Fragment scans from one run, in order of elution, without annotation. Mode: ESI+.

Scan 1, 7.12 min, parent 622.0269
622.027: 100.0
393.965: 14.2
415.973: 13.9
274.927: 12.7
290.934: 12.7
269.944: 10.1
246.918: 9.8
269.046: 9.5
394.947: 9.2
502.859: 8.9
532.910: 8.9
558.761: 8.9
366.914: 8.5
402.903: 8.5
558.041: 8.5
270.010: 8.2
203.061: 7.9
259.918: 7.9
338.778: 7.9
289.902: 7.0
536.794: 7.0
158.964: 6.6

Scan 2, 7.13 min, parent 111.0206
97.011: 100.0
87.003: 80.0
96.009: 59.1
105.019: 34.5
109.028: 33.6
89.004: 29.1
108.019: 29.1
88.009: 26.4
99.011: 26.4

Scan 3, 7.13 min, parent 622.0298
622.027: 100.0
292.915: 10.0
321.245: 9.2
415.976: 8.3
475.995: 7.3
83.021: 7.0
567.002: 7.0
266.972: 6.8
509.279: 6.2
524.226: 6.2
540.004: 5.8
570.832: 5.8
425.209: 5.5
426.119: 5.5
563.460: 5.5
168.007: 5.3
245.927: 5.3
247.936: 5.3
232.910: 5.1
244.924: 5.1
576.898: 4.9
597.961: 4.9

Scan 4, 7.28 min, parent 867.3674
453.167: 100.0
454.172: 21.8
857.039: 10.8
280.124: 6.3
323.130: 4.9
455.164: 4.8
437.198: 4.6
509.803: 4.4
718.781: 4.4
804.963: 4.2
578.970: 3.5
867.355: 3.5
677.985: 3.4
398.865: 3.2
845.921: 3.2
143.056: 3.1
306.904: 3.1
315.284: 3.1
744.657: 3.1
843.961: 3.1
84.043: 2.9
502.766: 2.9

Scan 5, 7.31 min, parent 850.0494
808.007: 100.0
850.048: 23.0
809.010: 18.3
675.993: 11.5
320.933: 6.2
676.993: 6.2
319.934: 6.0
451.953: 6.0
234.966: 5.7
248.921: 5.7
808.926: 5.7
429.383: 5.4
247.945: 5.2
517.084: 5.0
563.951: 5.0
212.916: 4.9
655.977: 4.9
750.684: 4.9
752.594: 4.9
844.051: 4.9
245.095: 4.7
254.970: 4.7

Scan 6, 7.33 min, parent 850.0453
807.995: 100.0
850.046: 30.3
809.004: 28.9
675.980: 16.1
245.937: 9.3
271.929: 8.7
655.965: 8.7
450.818: 7.9
807.904: 7.2
299.923: 7.0
712.711: 6.6
543.903: 6.1
187.142: 5.9
266.936: 5.9
469.700: 5.7
810.005: 5.7
296.876: 5.4
583.981: 5.2
233.907: 5.1
365.178: 5.1
637.083: 4.9
759.427: 4.4

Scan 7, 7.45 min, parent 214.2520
214.251: 100.0
182.112: 17.5
162.005: 16.5
83.019: 12.5
163.073: 12.0
172.959: 12.0
203.026: 10.5
84.959: 10.0
125.981: 9.5
151.940: 6.5
143.994: 5.5

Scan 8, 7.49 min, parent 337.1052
337.102: 100.0
286.930: 10.8
121.066: 9.6
83.023: 9.3
264.938: 9.3
264.957: 9.0
169.018: 8.1
262.931: 8.1
335.236: 8.1
140.068: 7.8
294.938: 7.6
252.977: 7.3
124.088: 7.0
303.237: 7.0
135.092: 6.7
254.836: 6.7
333.260: 6.7
183.043: 6.4
203.964: 6.4
180.977: 6.1
111.117: 5.8
142.072: 5.8

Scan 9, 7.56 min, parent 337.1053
337.104: 100.0
158.886: 11.5
180.926: 11.2
251.039: 10.0
198.936: 9.1
80.949: 8.6
151.091: 8.3
205.026: 8.3
83.019: 7.4
179.109: 7.4
214.980: 7.4
277.091: 7.4
265.133: 7.1
293.111: 6.8
308.906: 6.8
308.188: 5.3
317.209: 5.3
335.136: 5.3
320.123: 4.7
232.923: 4.4
311.942: 3.8
311.290: 3.5

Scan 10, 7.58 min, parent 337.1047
154.093: 100.0
132.988: 92.5
179.069: 75.0
323.043: 72.5
158.960: 62.5
316.140: 62.5
179.979: 60.0
277.182: 60.0
200.954: 55.0
225.995: 55.0
298.230: 52.5
151.096: 50.0
207.094: 50.0
234.935: 45.0
215.074: 42.5
82.939: 40.0
266.918: 40.0
287.118: 40.0
333.141: 40.0
193.000: 37.5
193.076: 27.5

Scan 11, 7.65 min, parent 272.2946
272.291: 100.0
270.321: 15.1
224.944: 12.0
83.018: 10.8
182.124: 10.8
210.967: 10.4
159.983: 10.0
250.956: 9.6
106.091: 9.2
243.113: 8.8
179.000: 8.4
209.955: 8.4
137.099: 8.0
212.910: 7.2
236.877: 7.2
253.986: 7.2
183.011: 4.8

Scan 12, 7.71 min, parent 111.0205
87.005: 100.0
106.017: 75.0
97.009: 55.2
109.022: 38.0
88.003: 33.9
97.029: 33.9
98.009: 28.6
89.007: 27.1
96.010: 25.5
101.009: 18.8
105.008: 16.7
77.999: 15.6
99.012: 14.6
100.030: 14.1
98.988: 12.0
107.014: 11.5
111.018: 7.8

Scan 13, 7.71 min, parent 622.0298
622.029: 100.0
391.973: 9.8
262.925: 9.6
228.972: 7.7
285.957: 7.7
291.945: 7.7
240.899: 7.4
539.920: 7.2
247.018: 6.7
395.224: 6.7
510.774: 6.5
540.014: 6.5
273.961: 6.2
510.989: 6.2
266.923: 6.0
336.947: 6.0
247.936: 5.8
270.957: 5.8
206.973: 5.5
343.981: 5.5
378.796: 5.5
542.008: 5.5

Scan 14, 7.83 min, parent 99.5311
97.010: 100.0
96.010: 98.3
87.007: 64.4
88.026: 57.6
97.027: 39.0

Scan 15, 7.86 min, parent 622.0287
622.032: 100.0
352.062: 11.7
381.931: 11.1
572.132: 10.3
366.943: 9.4
587.932: 9.4
275.026: 8.9
329.954: 8.9
335.183: 7.8
500.952: 7.8
576.900: 7.5
206.960: 7.2
274.879: 7.2
254.168: 6.9
202.960: 6.4
219.000: 6.4
227.922: 6.4
245.976: 6.4
309.963: 6.4
354.767: 6.4
448.935: 6.4
500.828: 6.4

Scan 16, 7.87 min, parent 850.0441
807.996: 100.0
808.999: 22.0
809.028: 19.6
675.990: 18.1
245.940: 12.7
319.937: 11.7
655.980: 8.5
654.805: 7.5
175.046: 6.9
739.950: 6.7
503.973: 6.5
405.346: 6.3
276.183: 6.1
766.553: 6.0
184.069: 5.4
526.941: 5.4
132.990: 5.2
385.875: 5.2
507.171: 5.0
807.857: 5.0
651.977: 4.8
748.699: 4.8

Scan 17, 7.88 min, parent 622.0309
622.028: 100.0
287.944: 18.3
393.964: 15.6
435.991: 13.5
402.847: 12.1
611.484: 12.1
254.938: 10.7
233.119: 10.4
415.262: 10.4
582.789: 10.4
279.784: 10.0
476.845: 10.0
544.770: 10.0
338.105: 9.7
499.131: 9.7
562.891: 9.7
293.718: 9.3
267.832: 9.0
291.937: 9.0
618.959: 9.0
309.906: 8.6
408.414: 8.6

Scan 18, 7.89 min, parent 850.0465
807.997: 100.0
809.006: 35.2
850.052: 29.8
675.980: 19.1
807.906: 12.4
563.963: 11.0
676.995: 10.3
301.943: 9.3
431.949: 9.1
809.067: 9.1
550.750: 7.7
810.034: 7.5
253.990: 7.2
488.711: 7.2
168.082: 6.3
388.989: 6.3
259.953: 6.1
608.622: 6.1
693.958: 6.1
330.799: 5.8
348.337: 5.8
387.953: 5.6

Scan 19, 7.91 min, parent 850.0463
808.000: 100.0
850.040: 38.2
808.987: 15.7
245.928: 7.8
675.982: 7.4
460.846: 7.2
676.985: 6.2
807.892: 5.1
514.887: 4.5
354.878: 4.0
431.954: 4.0
466.269: 4.0
732.311: 4.0
515.214: 3.9
142.984: 3.8
598.720: 3.8
723.015: 3.8
779.826: 3.8
446.709: 3.6
655.963: 3.6
220.116: 3.5
412.911: 3.5

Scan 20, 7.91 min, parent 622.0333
622.033: 100.0
393.970: 11.7
475.992: 11.7
208.962: 10.5
287.943: 8.1
403.913: 8.1
243.924: 7.5
455.990: 7.5
535.794: 7.5
539.999: 7.5
420.899: 7.2
582.983: 7.2
439.095: 6.9
180.926: 6.6
182.979: 6.6
321.171: 6.6
535.751: 6.6
572.784: 6.6
206.971: 6.3
305.190: 6.3
353.749: 6.3
405.856: 6.3

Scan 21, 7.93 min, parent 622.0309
622.029: 100.0
540.006: 9.1
477.986: 8.1
245.938: 7.9
331.954: 7.3
270.103: 7.1
190.975: 6.7
288.921: 6.5
242.927: 6.1
442.910: 6.1
270.952: 5.9
311.268: 5.9
285.188: 5.7
300.909: 5.5
244.920: 5.3
585.049: 5.3
353.963: 5.1
464.792: 5.1
227.993: 4.9
578.146: 4.9
604.030: 4.9
270.816: 4.3

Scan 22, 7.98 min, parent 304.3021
304.299: 100.0
212.235: 25.3
91.054: 22.5
234.127: 12.8
83.017: 7.5
300.853: 7.5
242.872: 7.2
236.972: 6.6
290.282: 6.2
186.962: 5.9
252.072: 5.6
284.253: 5.6
289.269: 5.0
250.002: 3.4

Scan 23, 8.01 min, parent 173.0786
173.079: 100.0
150.014: 51.0
133.930: 11.2
114.951: 8.1
167.952: 7.7
169.944: 7.3
131.931: 5.0

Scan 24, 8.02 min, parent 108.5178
98.512: 100.0
97.951: 11.3
96.006: 9.5
97.318: 5.0

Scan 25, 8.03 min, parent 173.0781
173.077: 100.0
150.014: 37.8
113.098: 14.3
118.979: 9.8
149.986: 9.5
155.104: 7.9
133.928: 7.6
133.008: 7.3
149.936: 6.7
154.964: 6.7
115.038: 6.3
132.006: 6.0
84.960: 5.1

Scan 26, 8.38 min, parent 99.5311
96.006: 100.0
97.009: 85.9
88.004: 46.9

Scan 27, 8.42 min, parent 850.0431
808.003: 100.0
850.051: 52.2
808.999: 21.5
675.985: 17.6
319.935: 15.7
655.983: 10.2
808.959: 8.8
245.941: 7.4
809.521: 7.4
205.075: 6.7
444.867: 6.5
484.697: 6.3
845.478: 6.3
182.972: 6.1
189.986: 5.9
661.998: 5.7
269.938: 5.5
398.882: 5.5
665.201: 5.5
368.970: 5.3
713.964: 5.3
725.108: 5.3

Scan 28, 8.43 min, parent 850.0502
807.997: 100.0
809.000: 29.4
850.050: 28.2
675.977: 20.0
431.945: 8.1
807.919: 7.9
543.956: 6.9
693.996: 6.2
132.984: 6.0
228.911: 5.7
324.943: 5.5
488.066: 5.4
561.984: 5.2
810.021: 5.2
238.952: 5.0
808.923: 4.9
302.929: 4.7
642.859: 4.7
418.277: 4.5
452.942: 4.5
227.961: 4.4
446.213: 4.4

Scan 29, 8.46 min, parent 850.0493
807.996: 100.0
850.045: 41.3
808.996: 14.0
563.974: 10.7
521.006: 9.4
198.201: 8.6
359.954: 8.4
801.062: 6.0
173.992: 5.8
315.948: 5.3
755.790: 5.3
744.775: 4.9
164.959: 4.7
210.885: 4.7
271.177: 4.7
790.647: 4.7
158.964: 4.5
544.744: 4.5
236.957: 4.3
298.916: 4.3
107.969: 4.1
276.969: 4.1

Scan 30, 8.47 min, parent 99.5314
96.009: 100.0
88.004: 44.4
98.008: 29.2

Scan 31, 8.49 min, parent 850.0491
808.000: 100.0
850.039: 30.6
809.001: 17.6
245.938: 15.1
675.993: 14.4
807.926: 9.0
695.993: 7.9
583.969: 6.9
684.868: 6.0
807.876: 5.8
717.006: 5.6
295.931: 5.3
540.968: 4.9
580.690: 4.9
635.922: 4.9
431.957: 4.6
433.913: 4.6
648.656: 4.6
155.984: 4.4
247.941: 4.4
417.864: 4.2
575.783: 4.2

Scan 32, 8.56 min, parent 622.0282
622.029: 100.0
331.942: 12.0
310.020: 11.7
373.978: 8.4
478.013: 7.9
396.799: 6.7
411.000: 6.7
391.971: 6.5
525.313: 6.5
289.949: 6.2
508.824: 6.2
310.825: 6.0
560.881: 6.0
200.878: 5.7
490.863: 5.7
333.002: 5.5
393.973: 5.5
419.841: 5.5
576.125: 5.5
288.922: 5.3
333.947: 5.0
456.125: 5.0

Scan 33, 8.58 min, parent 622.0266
622.026: 100.0
558.011: 18.1
475.978: 14.6
123.992: 11.5
309.948: 10.8
572.551: 10.8
620.385: 10.8
450.236: 10.5
583.700: 10.5
261.137: 9.8
595.081: 9.8
411.976: 9.4
424.943: 9.4
554.824: 9.4
587.820: 9.1
206.957: 8.7
538.035: 8.7
546.685: 8.7
333.955: 8.4
449.853: 8.4
84.081: 8.0
289.951: 8.0

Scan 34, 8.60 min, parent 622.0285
622.025: 100.0
186.039: 10.9
399.830: 10.6
524.927: 10.1
329.840: 9.0
289.946: 8.5
572.712: 8.5
136.003: 7.7
349.930: 7.7
503.113: 7.7
619.377: 7.7
149.952: 7.4
455.985: 7.4
307.955: 7.2
483.500: 7.2
446.921: 6.9
461.287: 6.9
162.916: 6.6
177.106: 6.6
158.964: 6.4
212.909: 6.4
312.795: 6.4

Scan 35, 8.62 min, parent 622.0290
622.031: 100.0
619.368: 14.9
349.964: 11.3
185.950: 9.5
369.290: 9.3
171.009: 7.4
242.934: 7.2
517.876: 7.2
476.856: 7.0
266.921: 6.8
353.765: 6.8
321.243: 6.3
260.891: 6.1
452.930: 6.1
207.000: 5.9
210.932: 5.9
337.102: 5.9
367.165: 5.9
390.753: 5.9
542.116: 5.6
156.994: 5.4
288.932: 5.4

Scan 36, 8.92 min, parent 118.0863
118.085: 100.0
76.931: 4.3

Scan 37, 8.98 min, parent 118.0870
118.086: 100.0
94.947: 3.4

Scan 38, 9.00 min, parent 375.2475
375.251: 100.0
301.883: 11.8
277.998: 11.2
305.258: 11.2
356.845: 10.8
165.075: 10.5
156.846: 10.1
170.201: 10.1
90.974: 8.7
257.949: 8.0
268.054: 8.0
178.029: 7.7
345.898: 7.7
181.017: 7.3
202.895: 7.3
216.169: 6.6
231.098: 6.6
186.954: 6.3
206.914: 6.3
293.864: 5.6
214.875: 4.9
331.200: 4.9

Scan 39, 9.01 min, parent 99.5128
97.010: 100.0
87.006: 18.1
88.004: 18.1
88.024: 11.9
92.947: 11.6
83.080: 9.7
96.009: 8.8
90.947: 8.4

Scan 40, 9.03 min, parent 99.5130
97.008: 100.0
96.009: 74.6
88.005: 41.0
85.017: 36.1
97.029: 32.8
90.944: 13.9

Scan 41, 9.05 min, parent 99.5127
97.010: 100.0
87.004: 61.7
87.998: 24.0
96.006: 20.4
97.030: 18.6
83.086: 17.4
92.944: 17.4
88.097: 12.6

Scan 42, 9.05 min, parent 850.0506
807.999: 100.0
850.047: 42.4
808.998: 19.2
583.984: 6.9
675.972: 6.4
581.979: 5.8
359.939: 4.9
810.003: 4.9
543.966: 4.6
565.670: 4.0
563.944: 3.7
605.070: 3.6
523.947: 3.5
810.052: 3.3
811.000: 3.3
245.944: 3.2
247.010: 3.2
781.784: 3.2
140.064: 3.1
225.018: 3.1
491.721: 3.1
636.976: 3.1

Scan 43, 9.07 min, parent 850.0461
808.000: 100.0
850.046: 31.9
675.981: 13.6
655.962: 7.8
808.990: 7.4
583.986: 7.3
317.941: 6.5
429.956: 5.5
213.995: 5.2
563.975: 4.8
236.969: 4.7
733.572: 4.6
447.219: 3.9
374.862: 3.8
565.957: 3.5
807.773: 3.5
379.850: 3.3
410.127: 3.3
694.003: 3.3
413.791: 3.2
696.027: 3.2
431.945: 3.1

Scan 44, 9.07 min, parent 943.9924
943.996: 100.0
422.213: 14.6
166.047: 10.1
279.890: 9.1
439.145: 8.8
160.077: 7.9
372.148: 7.9
516.709: 7.6
782.911: 7.6
741.885: 7.0
797.606: 7.0
565.709: 6.4
570.862: 6.4
802.661: 6.4
851.808: 6.4
233.167: 6.1
528.700: 6.1
819.656: 6.1
377.149: 5.8
581.641: 5.8
756.903: 5.8
832.623: 5.8

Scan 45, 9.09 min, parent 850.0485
807.999: 100.0
850.045: 24.6
808.997: 15.2
675.975: 14.6
245.934: 11.0
563.976: 11.0
543.971: 9.5
807.921: 8.1
624.680: 5.2
655.973: 5.0
810.023: 4.8
298.872: 4.7
686.605: 4.7
832.887: 4.6
465.813: 4.3
413.099: 3.8
578.612: 3.8
234.964: 3.6
208.963: 3.5
700.962: 3.5
808.165: 3.5
159.074: 3.4

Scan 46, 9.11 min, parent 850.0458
807.993: 100.0
850.053: 40.7
563.969: 16.4
245.934: 12.9
675.983: 11.6
809.004: 10.1
655.962: 7.2
543.969: 6.7
188.951: 6.5
626.081: 6.0
663.805: 5.8
393.954: 5.5
674.026: 5.3
357.767: 4.8
805.914: 4.6
451.959: 4.4
466.729: 4.4
113.989: 4.2
215.078: 4.2
261.231: 4.2
308.005: 4.2
726.639: 4.2

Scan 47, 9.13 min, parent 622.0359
622.027: 100.0
619.375: 17.5
331.952: 16.4
594.692: 12.1
540.011: 10.7
558.928: 10.7
540.804: 9.3
88.049: 7.6
352.753: 7.6
294.968: 7.3
298.890: 7.3
241.941: 7.1
247.933: 7.1
330.930: 7.1
214.968: 6.8
391.959: 6.8
269.941: 6.5
336.000: 6.5
378.688: 6.5
577.541: 6.5
135.011: 6.2
288.961: 6.2

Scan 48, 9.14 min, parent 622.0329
622.035: 100.0
619.370: 17.6
393.962: 12.9
540.003: 11.3
553.114: 9.4
454.787: 8.4
559.060: 8.1
482.878: 7.9
212.917: 7.6
391.994: 7.3
266.928: 7.1
249.892: 6.8
620.366: 6.8
194.999: 6.6
559.875: 6.6
253.140: 6.3
522.843: 6.3
223.917: 6.0
243.939: 5.8
269.970: 5.8
534.805: 5.8
180.110: 5.5

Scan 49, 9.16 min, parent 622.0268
622.031: 100.0
245.938: 15.1
336.944: 11.4
619.369: 10.5
619.320: 10.3
397.905: 9.4
458.891: 9.1
294.916: 8.0
335.957: 8.0
560.742: 8.0
327.840: 7.7
369.846: 7.7
516.836: 7.7
288.893: 7.4
510.726: 7.4
474.992: 7.1
588.710: 7.1
212.896: 6.8
575.973: 6.8
212.912: 6.6
342.887: 6.6
354.858: 6.6

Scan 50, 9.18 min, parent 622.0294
622.025: 100.0
497.808: 12.6
242.286: 12.2
617.697: 12.2
343.916: 11.9
604.036: 11.5
620.239: 11.1
620.379: 10.4
114.968: 10.0
285.005: 10.0
278.856: 9.6
495.861: 9.6
372.884: 9.3
204.968: 8.5
245.932: 8.5
269.941: 8.1
385.981: 8.1
600.752: 8.1
205.071: 7.8
277.840: 7.8
315.954: 7.8
395.841: 7.8

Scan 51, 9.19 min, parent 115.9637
115.963: 100.0
92.919: 15.4
93.944: 11.7
110.959: 11.7
74.930: 6.6
92.946: 6.2
90.949: 5.9

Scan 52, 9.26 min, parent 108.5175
98.513: 100.0
96.003: 13.9
96.514: 11.9
97.517: 11.1
86.510: 10.7
100.151: 9.0
108.516: 4.5

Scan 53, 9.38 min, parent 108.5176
96.008: 100.0
98.016: 62.8
95.005: 32.6
87.004: 30.2

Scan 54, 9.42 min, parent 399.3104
399.306: 100.0
133.975: 20.1
212.898: 13.5
379.313: 13.5
397.415: 12.1
83.086: 11.0
374.812: 9.9
397.308: 9.9
333.245: 9.5
337.096: 9.2
393.858: 9.2
178.886: 8.4
274.947: 8.4
351.242: 8.4
212.922: 8.1
252.946: 8.1
250.056: 7.7
295.229: 7.7
314.928: 7.7
332.943: 7.7
117.959: 7.3
295.950: 7.3

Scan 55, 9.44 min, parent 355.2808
355.279: 100.0
331.297: 35.4
272.988: 13.6
286.350: 13.2
308.806: 11.8
139.112: 11.4
238.003: 11.4
317.241: 11.4
334.306: 10.4
160.995: 10.0
197.031: 10.0
329.057: 9.3
298.896: 8.9
131.088: 8.2
175.031: 8.2
205.838: 8.2
217.199: 8.2
302.823: 7.9
353.195: 7.9
176.993: 7.5
204.900: 7.5
212.196: 7.1

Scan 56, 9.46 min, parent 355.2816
355.280: 100.0
331.308: 19.0
349.318: 9.6
243.985: 8.6
132.959: 8.3
313.060: 8.3
332.308: 8.3
228.882: 7.3
294.800: 7.3
337.865: 7.0
155.017: 6.8
128.063: 6.2
125.134: 6.0
263.876: 6.0
350.849: 6.0
352.844: 6.0
340.877: 5.7
289.913: 5.5
127.092: 5.2
294.940: 5.2
352.332: 4.2
215.893: 3.4

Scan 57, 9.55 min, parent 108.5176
94.014: 100.0
105.015: 84.9
96.010: 75.8
100.849: 33.3

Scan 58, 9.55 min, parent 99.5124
97.010: 100.0
87.004: 62.2
98.008: 47.0
96.010: 31.3
88.006: 29.2
91.939: 21.6
89.004: 20.0
75.934: 12.4
74.937: 11.4

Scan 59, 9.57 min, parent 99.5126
87.004: 100.0
88.005: 79.8
96.011: 66.7
97.005: 56.0
79.017: 52.4
97.040: 47.6
83.998: 31.0
88.987: 31.0
92.949: 23.8
97.951: 19.0

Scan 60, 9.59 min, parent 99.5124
97.011: 100.0
88.024: 66.7
98.010: 56.0
88.005: 53.2
83.081: 29.1
96.010: 24.8
92.939: 12.8

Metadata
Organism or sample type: Mus musculus
MS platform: Bruker impact HD (Q-TOF)
Preparation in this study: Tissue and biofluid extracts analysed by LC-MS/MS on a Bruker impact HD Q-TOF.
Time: embryonic day 17.5
Material: urine
Treatment: poly(I:C) (maternal immune stimulation)
Dataset: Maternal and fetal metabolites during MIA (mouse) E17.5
